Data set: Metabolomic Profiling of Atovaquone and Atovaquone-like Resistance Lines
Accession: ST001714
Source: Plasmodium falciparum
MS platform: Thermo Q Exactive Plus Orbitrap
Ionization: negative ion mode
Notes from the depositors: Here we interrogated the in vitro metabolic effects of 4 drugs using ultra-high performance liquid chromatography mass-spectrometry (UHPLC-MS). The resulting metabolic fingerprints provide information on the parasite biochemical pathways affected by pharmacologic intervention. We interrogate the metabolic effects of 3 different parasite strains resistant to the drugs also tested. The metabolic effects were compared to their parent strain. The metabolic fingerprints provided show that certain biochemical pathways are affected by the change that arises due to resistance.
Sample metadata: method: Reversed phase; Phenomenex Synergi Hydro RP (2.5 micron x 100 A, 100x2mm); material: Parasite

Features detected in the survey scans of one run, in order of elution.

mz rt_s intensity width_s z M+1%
331.180 1170 1.1e5 7 - -
410.339 1170 8.8e4 6 - -
396.239 1170 7.8e4 32 - -
281.164 1170 6.2e4 4 - -
374.255 1170 5.9e4 13 - -
263.165 1170 5.7e4 5 - -
415.282 1170 5.7e4 19 - -
318.208 1170 5.7e4 12 - -
308.181 1170 5.1e4 10 - -
397.380 1170 4.8e4 5 - -
401.221 1170 4.7e4 7 - -
303.218 1170 4.7e4 6 - -
425.339 1171 1.6e5 13 1 23
359.248 1171 6.2e4 5 - -
507.344 1171 5.8e4 7 - -
388.233 1171 5.3e4 14 - -
355.297 1172 1.3e5 13 1 24
423.287 1172 9.2e4 45 - -
393.270 1172 7.6e4 11 - -
351.182 1172 5.1e4 7 - -
353.253 1172 4.8e4 9 - -
359.255 1173 2.8e5 11 1 18
294.207 1173 2.4e5 20 1 19
384.239 1173 2.1e5 8 1 19
299.081 1173 1.8e5 13 - -
457.365 1173 1.7e5 10 1 27
306.184 1173 1.5e5 12 - -
386.255 1173 1.5e5 20 - -
251.153 1173 1.3e5 5 - -
415.354 1173 1.1e5 7 - -
425.266 1173 9.8e4 10 - -
392.208 1173 8.1e4 6 - -
398.255 1173 8.1e4 18 - -
364.250 1173 7.9e4 13 - -
361.227 1173 7.3e4 11 - -
283.203 1173 6.8e4 9 - -
389.245 1173 6.5e4 13 - -
525.427 1173 6.0e4 10 - -
426.370 1173 5.6e4 8 - -
294.219 1173 5.3e4 10 - -
